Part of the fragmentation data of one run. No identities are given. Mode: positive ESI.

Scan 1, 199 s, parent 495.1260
peak_mz: 375.196, 265.034, 432.249, 268.204, 132.106, 435.031, 246.111, 409.289, 391.105, 157.087, 409.172, 110.072, 126.052, 292.117, 255.137, 407.052, 441.139, 189.080, 114.092, 132.075, 235.173, 228.039, 376.202, 285.872, 98.099, 121.102, 298.125, 343.156
I: 100, 89, 65, 61, 59, 58, 47, 47, 43, 40, 39, 37, 37, 37, 36, 36, 36, 35, 33, 33, 33, 32, 32, 31, 29, 29, 29, 29

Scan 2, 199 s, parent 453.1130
peak_mz: 204.981, 205.991, 436.210, 157.058, 291.092, 376.897, 352.995, 252.114, 114.093, 145.105, 260.094, 144.101, 216.089, 205.981, 322.104, 392.160, 223.076, 144.108, 258.123, 393.200, 412.184, 141.037, 409.270, 436.928, 127.001, 284.137, 123.046, 156.076
I: 100, 25, 18, 14, 14, 14, 14, 13, 13, 13, 12, 11, 11, 11, 11, 11, 10, 10, 10, 9, 9, 9, 9, 9, 8, 8, 8, 8

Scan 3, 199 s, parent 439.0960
peak_mz: 357.020, 358.028
I: 100, 15

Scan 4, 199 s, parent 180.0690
peak_mz: 152.061, 153.073, 91.057, 165.074, 152.073, 81.067, 151.051, 140.056, 151.066, 122.061, 98.960, 79.042, 108.081, 125.068, 151.056, 127.055, 77.035, 93.069, 164.057, 138.080, 111.083, 107.067, 98.936, 98.969, 56.969, 81.076, 163.050, 117.061
I: 100, 48, 30, 20, 18, 17, 15, 11, 10, 9, 9, 8, 8, 8, 7, 7, 7, 7, 7, 7, 7, 6, 5, 5, 5, 5, 5, 5

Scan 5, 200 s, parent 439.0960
peak_mz: 357.019, 358.022, 317.086
I: 100, 12, 3

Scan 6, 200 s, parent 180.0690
peak_mz: 152.063, 153.074, 93.075, 77.039, 93.069, 151.056, 81.069, 109.098, 110.059, 91.053, 81.075, 127.059, 109.106, 166.042, 57.935, 163.061, 150.046, 165.078, 100.037, 66.039, 70.030, 140.056, 153.065, 136.105, 98.938, 123.082, 81.062, 98.962
I: 100, 15, 14, 14, 13, 10, 10, 10, 8, 7, 7, 7, 6, 6, 5, 5, 5, 5, 5, 5, 5, 4, 4, 4, 4, 4, 4, 3

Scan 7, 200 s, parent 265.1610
peak_mz: 183.113, 166.127, 151.122, 69.047, 69.042, 184.141, 107.079, 184.118, 182.074, 184.134, 225.098, 83.087, 247.181, 248.197, 165.113, 148.110, 154.088, 149.024, 84.084, 197.073, 108.047, 138.073, 149.094, 95.024, 154.080, 181.067, 141.071, 184.088
I: 100, 35, 30, 25, 21, 17, 17, 15, 14, 14, 13, 12, 12, 12, 12, 11, 11, 11, 11, 11, 10, 10, 10, 10, 10, 9, 9, 9

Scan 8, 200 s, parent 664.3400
peak_mz: 438.201, 439.202, 646.350, 647.356, 420.200, 270.135, 488.193, 306.155, 636.833, 646.325, 420.182, 144.100, 306.169, 297.012, 321.100, 556.712, 404.177, 610.287, 288.141, 306.144, 557.886, 639.933, 420.222
I: 100, 19, 11, 11, 11, 10, 9, 9, 9, 8, 6, 5, 4, 4, 4, 4, 4, 4, 4, 3, 3, 3, 3

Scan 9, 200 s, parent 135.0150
peak_mz: 77.039, 91.059, 79.055, 91.053, 120.060, 105.035, 109.051, 78.042, 79.047, 107.051
I: 100, 25, 9, 7, 6, 5, 4, 4, 4, 4

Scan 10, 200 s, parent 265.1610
peak_mz: 183.112, 184.136, 166.121, 247.186, 141.070, 108.083, 169.104, 184.149, 151.129, 105.035, 84.081, 167.129, 69.046, 160.049, 98.096, 94.028, 182.083, 122.025, 179.089, 152.132, 154.079, 137.064, 148.076, 184.099, 137.073, 119.075, 165.075, 186.091
I: 100, 65, 38, 35, 30, 26, 26, 25, 24, 19, 17, 17, 16, 16, 13, 13, 12, 12, 12, 12, 11, 11, 11, 11, 10, 9, 9, 9

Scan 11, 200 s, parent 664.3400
peak_mz: 438.195, 438.211, 439.205, 420.192, 290.187, 470.425, 270.131, 647.363, 306.157, 610.281, 574.233, 533.306, 417.070, 404.051, 646.274, 646.333, 295.064, 648.289, 535.006, 419.199, 388.078, 451.651, 499.929, 606.177, 214.099, 560.711, 149.029, 420.171
I: 100, 81, 28, 18, 15, 14, 13, 13, 13, 13, 11, 11, 10, 9, 9, 9, 8, 8, 8, 7, 7, 7, 7, 6, 6, 6, 6, 6

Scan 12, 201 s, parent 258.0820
peak_mz: 135.044, 107.049, 244.123, 77.038, 79.054, 108.053
I: 100, 80, 20, 6, 5, 3

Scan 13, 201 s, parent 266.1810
peak_mz: 166.122, 184.129, 184.141, 231.150, 185.146, 248.205, 148.112, 166.133, 154.081, 167.086, 84.083, 139.071, 207.088, 190.091, 141.066, 248.183, 122.027, 108.087, 185.129, 128.059, 123.084, 189.142, 248.165, 95.095, 127.086, 94.030, 112.110, 167.106
I: 100, 63, 48, 34, 31, 26, 24, 21, 21, 19, 17, 16, 14, 14, 14, 14, 13, 13, 13, 13, 11, 11, 11, 11, 10, 10, 10, 10

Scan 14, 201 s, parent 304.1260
peak_mz: 119.050, 268.134, 91.054, 150.090, 119.059, 147.068, 239.113, 148.075, 222.114, 207.192, 126.052, 120.053, 240.109, 149.079, 91.062, 268.157, 146.079, 121.064, 244.173, 73.035, 269.133, 126.066, 147.076, 206.125, 111.048, 237.086, 186.079, 185.121
I: 100, 47, 20, 20, 18, 14, 13, 9, 8, 7, 6, 6, 6, 5, 5, 5, 5, 4, 4, 4, 4, 4, 4, 4, 4, 4, 3, 3

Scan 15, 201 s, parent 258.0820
peak_mz: 135.046, 107.049, 244.122, 136.049, 77.039, 108.059, 79.057
I: 100, 67, 39, 8, 7, 5, 4

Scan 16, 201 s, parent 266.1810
peak_mz: 166.123, 108.082, 184.137, 249.162, 79.054, 184.126, 148.116, 207.099, 165.079, 121.104, 159.052, 149.083, 84.081, 105.038, 185.128, 207.090, 115.052, 197.091, 204.151, 181.065, 95.087, 182.069, 122.073, 169.061, 252.074, 123.088, 107.049, 168.110
I: 100, 63, 61, 58, 28, 28, 25, 25, 23, 23, 22, 21, 19, 19, 19, 19, 19, 17, 17, 17, 16, 16, 16, 16, 15, 15, 14, 14

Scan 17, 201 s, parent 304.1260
peak_mz: 119.051, 268.133, 150.093, 239.106, 286.170, 147.070, 91.055, 268.158, 148.087, 222.133, 269.139, 240.116, 110.085, 222.080, 100.119, 148.077
I: 100, 37, 17, 14, 8, 6, 6, 5, 5, 4, 4, 4, 3, 3, 3, 3

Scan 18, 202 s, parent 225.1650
peak_mz: 181.066, 179.087, 127.124, 182.076, 154.081, 122.060, 210.067, 178.074, 153.071, 143.119, 180.090, 165.069, 178.085, 182.066, 125.106, 141.068, 79.054, 157.069, 143.131, 182.085, 183.077, 155.090, 144.123, 116.106, 128.131, 81.072, 152.066, 141.075
I: 100, 52, 51, 48, 47, 45, 30, 26, 26, 25, 20, 17, 17, 16, 13, 13, 12, 10, 10, 10, 10, 9, 9, 8, 8, 7, 7, 7

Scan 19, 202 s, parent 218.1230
peak_mz: 121.090, 120.084, 120.077, 160.115, 122.090, 144.082, 200.142, 176.152
I: 100, 43, 12, 5, 4, 3, 3, 3

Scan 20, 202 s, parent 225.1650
peak_mz: 181.066, 182.074, 179.086, 178.076, 127.124, 154.075, 210.069, 153.072, 143.118, 152.061, 178.089, 128.066, 122.059, 165.079, 165.070, 167.082, 129.068, 81.069, 116.105, 197.098, 208.093, 128.060, 196.090, 157.064, 91.055, 141.074, 79.055, 154.090
I: 100, 67, 66, 63, 47, 40, 37, 32, 19, 18, 15, 12, 11, 11, 9, 9, 9, 8, 8, 8, 8, 7, 7, 7, 7, 7, 7, 6

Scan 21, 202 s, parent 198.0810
peak_mz: 93.070, 182.078, 152.109, 117.073, 91.056, 182.097, 179.081, 183.081, 182.066, 180.094, 107.085, 153.072, 155.083, 135.082, 183.104, 162.090, 116.980, 154.074, 181.073, 152.064, 81.070, 134.105, 152.103, 153.065, 79.058, 67.049, 128.061, 77.039
I: 100, 85, 76, 57, 51, 50, 47, 45, 43, 40, 36, 35, 33, 31, 31, 30, 29, 29, 25, 24, 23, 23, 23, 22, 20, 19, 18, 17

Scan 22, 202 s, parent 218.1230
peak_mz: 121.088, 120.079, 120.086, 122.096, 160.113, 131.073, 136.105
I: 100, 21, 14, 8, 5, 3, 3

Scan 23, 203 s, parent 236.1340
peak_mz: 121.087, 134.098, 121.096, 134.060, 122.099, 106.066, 83.089, 122.089, 155.084, 191.173, 106.039, 157.106, 193.174, 137.078, 135.103, 179.086, 133.988, 160.121, 107.074, 107.058, 177.018, 80.052, 87.040, 118.919, 155.077, 120.086, 218.160, 132.949
I: 100, 27, 25, 25, 19, 15, 12, 12, 11, 11, 10, 9, 8, 8, 7, 7, 7, 7, 7, 6, 6, 6, 5, 5, 5, 5, 5, 5

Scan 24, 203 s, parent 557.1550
peak_mz: 395.122, 395.142, 396.127, 213.090, 107.055, 137.037, 344.123, 396.148, 272.138, 229.085, 423.231, 445.191, 335.223, 379.028, 270.132, 302.053, 334.161, 276.125, 257.076, 519.075, 233.091, 263.155, 427.714, 513.194, 198.811, 522.221, 115.037, 279.089
I: 100, 47, 25, 20, 17, 11, 10, 9, 9, 9, 7, 7, 7, 7, 7, 7, 7, 6, 6, 6, 6, 6, 6, 6, 5, 5, 5, 5

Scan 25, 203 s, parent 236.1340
peak_mz: 121.089, 134.061, 134.097, 155.086, 109.084, 122.099, 159.112, 149.110, 208.123, 137.072, 123.099, 123.093, 135.090, 139.072, 177.020, 107.048, 107.057, 91.058, 110.062, 166.075, 115.052, 106.066, 165.067, 194.962, 150.018, 166.089, 162.126, 96.961
I: 100, 40, 27, 17, 14, 11, 9, 9, 8, 8, 7, 7, 7, 6, 6, 6, 6, 6, 6, 6, 5, 5, 5, 5, 5, 5, 5, 5

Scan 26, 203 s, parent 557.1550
peak_mz: 395.125, 213.089, 214.095, 540.280, 84.082, 330.073, 485.166, 257.080, 396.132, 540.188, 470.162, 139.050, 540.079, 214.106, 89.066, 258.096, 169.103, 378.046, 203.151, 334.740, 186.071, 260.153, 298.188, 327.212, 383.207, 412.279, 457.168, 144.069
I: 100, 29, 28, 18, 11, 10, 10, 9, 9, 9, 9, 8, 8, 7, 7, 7, 7, 7, 7, 7, 6, 6, 6, 6, 6, 6, 6, 6

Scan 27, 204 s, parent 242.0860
peak_mz: 107.048, 119.048, 119.056, 114.094, 137.109, 91.057, 198.132, 77.040, 144.080, 112.111, 198.066, 83.089, 107.091, 144.055, 165.072, 109.026, 215.068, 84.042, 157.074, 184.144, 105.035, 170.065, 196.077, 111.974, 169.107, 197.099, 132.051, 178.075
I: 100, 72, 59, 46, 36, 31, 22, 22, 20, 16, 16, 13, 13, 13, 12, 12, 11, 11, 11, 10, 10, 10, 10, 10, 10, 10, 9, 8

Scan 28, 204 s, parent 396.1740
peak_mz: 84.081, 144.102, 91.052, 127.075, 318.186, 91.060, 174.124, 144.116, 298.084, 247.168, 248.088, 230.115, 313.037, 197.015, 244.179, 200.106, 367.157, 253.085, 258.148, 262.165, 288.153, 133.029, 221.164, 131.087, 234.955, 352.206, 250.144, 182.154
I: 100, 89, 37, 29, 15, 14, 13, 12, 11, 11, 10, 10, 10, 10, 10, 9, 9, 9, 9, 9, 9, 8, 8, 8, 8, 8, 7, 7

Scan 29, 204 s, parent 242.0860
peak_mz: 119.050, 107.051, 107.045, 91.056, 134.063, 173.075, 131.059, 119.061, 115.097, 120.052, 86.098, 137.113, 227.074, 137.103, 189.065, 159.091, 84.044, 149.108, 114.098, 144.082, 77.035, 158.076, 129.068, 85.088, 227.129, 92.064, 119.020, 145.082
I: 100, 68, 55, 54, 26, 21, 17, 17, 15, 13, 13, 12, 12, 11, 10, 9, 9, 9, 8, 8, 8, 8, 6, 6, 6, 6, 6, 6

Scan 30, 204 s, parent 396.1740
peak_mz: 144.101, 91.055, 84.080, 127.087, 278.095, 226.148, 263.047, 378.186, 145.108, 314.145, 396.171, 131.086, 97.026, 315.226, 145.050, 178.098, 202.126, 361.236, 235.187, 92.060, 124.079, 253.076, 379.226, 107.053, 108.051, 172.054, 199.128, 195.057
I: 100, 49, 48, 17, 17, 14, 13, 13, 13, 12, 12, 11, 11, 11, 10, 10, 9, 9, 9, 8, 8, 8, 8, 8, 8, 8, 8, 8

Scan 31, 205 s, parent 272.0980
peak_mz: 107.051, 135.046, 166.085, 148.080, 79.056, 133.028, 104.108, 112.113, 84.085
I: 100, 97, 10, 6, 6, 4, 4, 3, 3

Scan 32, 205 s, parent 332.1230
peak_mz: 261.133, 254.092, 253.089, 233.135, 165.065, 195.087, 269.085, 279.113, 150.093, 314.136, 207.077, 237.092, 113.051, 127.079, 234.044, 250.104, 251.140, 215.051, 314.166, 157.994, 163.131, 244.149, 190.095, 265.086, 168.100, 121.030, 167.095, 225.104
I: 100, 78, 77, 49, 47, 41, 40, 37, 35, 35, 35, 34, 34, 33, 31, 31, 31, 30, 30, 29, 29, 29, 28, 28, 28, 26, 26, 26

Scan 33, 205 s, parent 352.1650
peak_mz: 108.096, 336.134, 184.060, 95.090, 71.041, 247.076, 194.093, 295.151, 335.141, 204.182, 105.035, 249.117, 157.092, 352.164, 220.143, 255.035, 264.145, 182.077, 335.169, 307.143, 168.111, 219.023, 272.116, 179.027, 200.101, 217.064, 271.166, 98.100
I: 100, 81, 79, 72, 67, 63, 60, 60, 57, 56, 55, 54, 52, 52, 41, 40, 40, 39, 39, 38, 37, 37, 37, 35, 34, 34, 34, 33

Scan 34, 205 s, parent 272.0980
peak_mz: 107.051, 135.044, 166.089, 133.027, 148.082, 255.146, 148.072, 136.044, 79.055, 108.050, 77.038
I: 100, 76, 14, 8, 6, 6, 6, 5, 5, 5, 4

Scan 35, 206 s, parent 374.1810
peak_mz: 130.088, 70.064, 144.103, 124.092, 144.112, 127.045, 128.076, 257.110, 291.208, 164.055, 193.105, 177.052, 212.174, 274.130, 186.066, 241.102, 84.081, 182.053, 206.082, 214.145, 230.048, 114.090, 86.095, 246.150, 325.094, 230.088, 148.117, 213.018
I: 100, 21, 18, 17, 16, 15, 15, 15, 14, 14, 14, 13, 13, 12, 12, 12, 12, 12, 11, 11, 11, 10, 10, 10, 10, 10, 9, 9

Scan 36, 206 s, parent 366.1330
peak_mz: 349.117, 151.094, 349.134, 348.126, 306.119, 111.099, 194.089, 242.155, 336.255, 292.162, 183.059, 148.078, 305.199, 200.075, 188.109, 228.072, 145.093, 218.019, 244.084, 287.015, 101.103, 112.108, 202.148, 267.173, 160.123, 190.074, 340.171, 148.071
I: 100, 81, 68, 65, 59, 58, 57, 56, 52, 50, 47, 44, 43, 41, 38, 38, 35, 35, 34, 34, 33, 33, 33, 33, 32, 32, 32, 31

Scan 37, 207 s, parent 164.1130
peak_mz: 121.090, 120.082, 122.094, 106.064, 91.052, 134.099
I: 100, 11, 9, 8, 7, 5

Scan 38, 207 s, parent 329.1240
peak_mz: 231.186, 249.195, 149.107, 69.047, 149.116, 250.202, 151.120, 150.112, 167.118, 249.209, 312.153, 232.196, 237.159, 312.219, 163.049, 230.127, 151.134, 253.208, 152.122, 172.040, 95.092, 119.049, 232.184, 150.132, 247.098, 114.092, 114.099
I: 100, 32, 12, 9, 8, 6, 6, 5, 5, 5, 5, 5, 5, 4, 4, 4, 4, 4, 4, 4, 3, 3, 3, 3, 3, 3, 3

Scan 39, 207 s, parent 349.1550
peak_mz: 268.120, 332.244, 123.048, 152.058, 268.133, 122.064, 151.055, 296.188, 176.086, 268.084, 211.032, 243.115, 250.113, 332.035, 231.182, 308.129, 178.093, 140.068, 175.052, 292.120, 308.051, 314.834, 127.071, 182.132, 121.102, 332.226, 114.080, 205.086
I: 100, 77, 69, 62, 57, 56, 50, 50, 49, 49, 47, 47, 47, 46, 45, 45, 44, 41, 41, 41, 41, 41, 40, 40, 39, 39, 36, 36

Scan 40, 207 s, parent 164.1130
peak_mz: 121.089, 106.072, 122.096, 106.062, 134.104, 122.088, 120.097, 134.095, 91.055, 103.054, 120.083, 115.050, 119.087
I: 100, 9, 8, 7, 6, 5, 5, 4, 4, 4, 4, 4, 3

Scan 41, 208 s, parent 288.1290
peak_mz: 197.096, 225.091, 169.101, 179.086, 182.074, 154.078, 270.148, 198.099, 167.087, 226.096, 119.052, 207.082, 141.071, 170.105
I: 100, 64, 43, 21, 11, 9, 8, 8, 4, 4, 4, 3, 3, 3

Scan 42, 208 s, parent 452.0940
peak_mz: 122.024, 140.036, 94.030, 97.030, 127.037, 338.208, 109.033, 258.144, 295.113, 399.109, 434.179, 291.146, 114.100, 123.029, 196.152, 224.129, 266.072
I: 100, 58, 15, 8, 7, 7, 6, 5, 5, 5, 5, 4, 4, 4, 3, 3, 3

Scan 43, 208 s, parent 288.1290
peak_mz: 197.097, 225.091, 169.101, 179.087, 182.074, 154.080, 119.049, 198.100, 270.152, 226.095, 135.045, 141.071, 170.105, 207.080, 183.079, 155.086, 167.086, 271.156
I: 100, 69, 49, 25, 14, 10, 10, 10, 9, 7, 5, 5, 5, 5, 4, 3, 3, 3

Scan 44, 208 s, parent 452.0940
peak_mz: 122.026, 140.033, 140.042, 123.034, 94.031, 127.045, 109.032, 120.089, 127.039, 297.118, 290.131, 148.019, 279.075, 325.047, 266.060, 94.025, 315.154, 341.064, 296.218, 388.065, 186.113, 231.097, 112.113, 289.048, 312.137, 97.029, 137.056, 227.139
I: 100, 33, 26, 17, 13, 9, 9, 8, 6, 6, 6, 6, 5, 5, 5, 5, 5, 5, 4, 4, 4, 4, 4, 4, 4, 4, 4, 4

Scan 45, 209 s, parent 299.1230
peak_mz: 217.079, 281.145, 217.069, 165.103, 100.112, 146.060, 69.043, 271.057, 107.047, 81.069, 230.100, 168.130, 112.113, 165.060, 162.029, 182.109, 115.055, 218.077, 208.130, 143.089, 226.213, 230.092, 166.123, 176.983, 110.076, 149.029, 253.089, 114.070
I: 100, 60, 41, 36, 32, 30, 29, 27, 26, 26, 26, 25, 24, 22, 21, 20, 20, 18, 18, 16, 16, 16, 15, 14, 14, 14, 14, 13

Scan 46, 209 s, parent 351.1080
peak_mz: 231.185, 231.197, 149.107, 151.123, 112.118, 232.193, 287.081, 184.082, 69.045, 253.093, 280.119, 319.142, 241.087, 272.069, 270.145, 91.056, 127.080, 335.154, 149.117, 166.129, 150.035, 304.273, 210.078, 321.105, 152.038, 151.137, 173.065, 209.142
I: 100, 87, 42, 30, 27, 22, 20, 15, 15, 13, 12, 11, 10, 10, 10, 9, 9, 9, 9, 9, 9, 9, 8, 8, 8, 8, 8, 8

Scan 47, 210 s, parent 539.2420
peak_mz: 140.034, 383.219, 469.758, 225.093, 451.205, 150.077, 147.040, 255.145, 122.031, 244.126, 441.761, 495.218, 136.066, 522.238, 131.053, 415.130, 259.118, 184.134, 279.172, 319.079, 391.043, 441.211, 521.213, 197.054, 265.158, 335.107, 381.104, 383.138
I: 100, 77, 53, 46, 38, 35, 34, 29, 26, 25, 25, 24, 23, 23, 22, 22, 21, 20, 19, 19, 19, 19, 19, 19, 19, 19, 19, 19

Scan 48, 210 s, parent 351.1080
peak_mz: 231.187, 151.132, 151.122, 149.112, 226.157, 165.092, 334.223, 149.035, 231.198, 233.093, 210.088, 265.152, 151.105, 253.148, 269.063, 112.108, 173.098, 269.082, 298.141, 234.129, 202.151, 205.006, 252.115, 144.102, 69.047, 103.091, 148.010, 123.058
I: 100, 33, 29, 21, 20, 18, 18, 17, 17, 16, 15, 12, 12, 11, 11, 11, 11, 11, 10, 10, 10, 10, 10, 9, 9, 9, 8, 7

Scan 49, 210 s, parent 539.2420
peak_mz: 419.231, 361.189, 484.273, 311.093, 122.022, 150.077, 522.226, 140.038, 321.155, 428.199, 149.101, 181.123, 280.114, 462.134, 464.109, 521.306, 311.175, 314.116, 335.077, 402.698, 430.217, 465.032, 373.947, 451.211, 149.057, 182.084, 298.069, 365.183
I: 100, 73, 71, 65, 62, 62, 58, 57, 52, 51, 48, 39, 38, 37, 35, 35, 34, 34, 34, 34, 32, 32, 30, 30, 29, 29, 29, 29

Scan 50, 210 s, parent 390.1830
peak_mz: 84.081, 144.100, 144.109, 288.147, 241.088, 270.131, 270.145, 85.083, 176.040, 126.096, 369.203, 227.126, 124.077, 255.095, 145.108, 271.113, 308.159, 326.108, 258.976, 287.122, 372.107, 231.076, 165.062, 137.062, 132.069, 273.092, 153.062, 273.125
I: 100, 60, 43, 41, 26, 24, 16, 16, 11, 7, 7, 7, 6, 6, 5, 5, 5, 5, 5, 5, 5, 5, 5, 4, 4, 4, 4, 4

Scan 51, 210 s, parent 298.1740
peak_mz: 238.181, 217.074, 220.173, 217.088, 100.118, 281.142, 216.074, 239.190, 284.038, 263.153, 243.060, 298.178, 140.110, 69.043, 194.009, 95.087, 112.113, 93.072, 216.066, 207.159, 281.223, 145.112, 177.080, 198.081, 167.118, 173.068, 185.135, 199.075
I: 100, 51, 34, 25, 22, 20, 18, 17, 16, 16, 15, 14, 13, 12, 11, 11, 11, 11, 11, 10, 10, 10, 10, 10, 10, 10, 10, 10

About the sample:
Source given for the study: cover crops
Preparation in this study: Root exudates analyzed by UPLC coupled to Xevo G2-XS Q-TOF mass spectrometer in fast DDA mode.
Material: root exudate
Project: CoverCrop RootExudates LCMS/MS DDA
Tags: cover crops
Repository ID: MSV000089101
